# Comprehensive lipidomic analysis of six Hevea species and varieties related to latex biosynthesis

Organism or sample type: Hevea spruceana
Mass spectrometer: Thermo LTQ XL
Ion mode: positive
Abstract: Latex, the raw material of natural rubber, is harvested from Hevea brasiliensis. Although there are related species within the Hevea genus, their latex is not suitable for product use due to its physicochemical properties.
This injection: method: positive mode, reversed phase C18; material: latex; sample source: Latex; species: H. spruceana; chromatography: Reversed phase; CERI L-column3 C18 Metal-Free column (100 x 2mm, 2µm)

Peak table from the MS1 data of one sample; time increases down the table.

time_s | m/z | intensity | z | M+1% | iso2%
1735 | 1272.4 | 1.0e4 | - | - | -
1735 | 281.1 | 8.4e3 | - | - | -
1735 | 331.2 | 8.2e3 | - | - | -
1735 | 209.1 | 7.3e3 | - | - | -
1739 | 1010.5 | 1.9e4 | - | - | -
1739 | 1373.4 | 1.6e4 | - | - | -
1739 | 1310.9 | 1.6e4 | - | - | -
1739 | 1471.4 | 1.3e4 | - | - | -
1739 | 341.1 | 7.9e3 | - | - | -
1743 | 1363.2 | 6.2e4 | 1 | 83 | -
1743 | 1409.4 | 2.0e4 | 1 | 69 | -
1743 | 1079.3 | 1.8e4 | - | - | -
1743 | 1508.4 | 1.8e4 | - | - | -
1743 | 1508.9 | 1.5e4 | - | - | -
1743 | 1410.9 | 1.1e4 | - | - | -
1743 | 1309.4 | 1.1e4 | - | - | -
1743 | 1348.4 | 9.1e3 | - | - | -
1743 | 1248.3 | 8.9e3 | - | - | -
1743 | 445.1 | 7.9e3 | - | - | -
1747 | 1384.4 | 2.3e4 | 1 | 53 | -
1747 | 1545.4 | 2.1e4 | 1 | 62 | -
1747 | 1384.9 | 2.0e4 | 1 | 52 | -
1747 | 1483.4 | 1.9e4 | 1 | 87 | -
1747 | 1483.9 | 1.7e4 | - | - | -
1747 | 1445.9 | 1.6e4 | - | - | -
1747 | 1446.4 | 1.4e4 | - | - | -
1747 | 936.9 | 1.2e4 | 1 | 72 | -
1751 | 1006.9 | 2.6e4 | 1 | 71 | -
1751 | 1520.4 | 2.2e4 | 1 | 87 | -
1751 | 1519.9 | 1.8e4 | - | - | -
1751 | 1582.5 | 1.6e4 | - | - | -
1751 | 1422.4 | 1.4e4 | - | - | -
1751 | 1258.6 | 1.4e4 | - | - | -
1751 | 1393.2 | 1.2e4 | - | - | -
1751 | 1482.4 | 1.1e4 | - | - | -
1755 | 1556.9 | 2.7e4 | 1 | 122 | -
1755 | 1558.4 | 2.3e4 | 1 | 57 | -
1755 | 1458.9 | 2.2e4 | - | - | -
1755 | 697.2 | 1.8e4 | - | - | -
1755 | 1459.4 | 1.4e4 | - | - | -
1755 | 975.3 | 1.2e4 | 1 | 63 | -
1755 | 595.2 | 1.2e4 | 1 | 52 | -
1755 | 1395.3 | 7.5e3 | - | - | -
1759 | 1495.9 | 2.1e4 | - | - | -
1759 | 1594.5 | 2.1e4 | 1 | 128 | -
1759 | 1594.0 | 1.9e4 | 1 | 152 | -
1759 | 1496.4 | 1.8e4 | - | - | -
1759 | 1556.4 | 1.2e4 | - | - | -
1763 | 1432.3 | 4.1e4 | 1 | 66 | -
1763 | 1570.4 | 2.5e4 | 1 | 35 | -
1763 | 1532.4 | 1.8e4 | - | - | -
1763 | 1533.9 | 1.6e4 | - | - | -
1763 | 1570.9 | 1.5e4 | - | - | -
1767 | 1469.9 | 1.5e4 | - | - | -
1767 | 1569.4 | 1.5e4 | - | - | -
1767 | 1034.9 | 1.3e4 | 1 | 66 | -
1767 | 762.3 | 1.2e4 | 1 | 49 | -
1767 | 964.9 | 9.4e3 | - | - | -
1767 | 746.3 | 7.6e3 | - | - | -
1767 | 1095.3 | 7.5e3 | 1 | 80 | -
1767 | 597.3 | 7.3e3 | - | - | -
1767 | 789.2 | 7.3e3 | - | - | -
1771 | 884.3 | 2.2e4 | 1 | 43 | -
1771 | 1507.9 | 1.5e4 | - | - | -
1775 | 1536.9 | 1.2e4 | - | - | -
1779 | 1010.5 | 2.2e4 | - | - | -
1779 | 928.2 | 1.2e4 | - | - | -
1783 | 1499.3 | 2.6e4 | 1 | 83 | -
1783 | 1259.6 | 1.3e4 | 1 | 46 | -
1795 | 1249.2 | 9.2e3 | 1 | 96 | -
1795 | 685.6 | 7.7e3 | - | - | -
1816 | 791.2 | 2.8e4 | - | - | -
1824 | 1011.5 | 1.2e4 | - | - | -
1828 | 883.3 | 2.6e4 | - | - | -
1828 | 341.1 | 8.9e3 | - | - | -
1840 | 791.3 | 2.3e4 | - | - | -
1855 | 705.6 | 7.5e3 | - | - | -
1861 | 519.2 | 1.1e4 | 1 | 25 | -
1863 | 513.8 | 1.2e4 | - | - | -
1871 | 404.8 | 7.2e3 | - | - | -
1871 | 468.8 | 2.5e4 | - | - | -
1871 | 408.8 | 1.3e4 | - | - | -
1877 | 663.5 | 9.8e3 | - | - | -
1877 | 519.2 | 8.6e3 | - | - | -
1884 | 468.8 | 4.3e4 | - | - | -
1884 | 513.8 | 2.1e4 | - | - | -
1884 | 408.8 | 1.9e4 | - | - | -
1884 | 573.9 | 1.3e4 | - | - | -
1884 | 481.9 | 1.3e4 | - | - | -
1884 | 404.8 | 1.2e4 | - | - | -
1884 | 359.8 | 8.1e3 | - | - | -
1884 | 449.8 | 7.3e3 | - | - | -
1886 | 393.1 | 7.4e3 | - | - | -
1900 | 408.8 | 2.0e4 | - | - | -
1900 | 481.9 | 8.5e3 | - | - | -
1918 | 468.8 | 1.6e4 | - | - | -
1918 | 404.8 | 7.2e3 | - | - | -
1921 | 355.1 | 7.4e3 | - | - | -
1930 | 355.1 | 7.0e3 | - | - | -
1934 | 468.8 | 1.3e4 | - | - | -
1976 | 355.1 | 7.4e3 | - | - | -
2027 | 355.1 | 8.2e3 | - | - | -
2062 | 355.1 | 8.1e3 | - | - | -
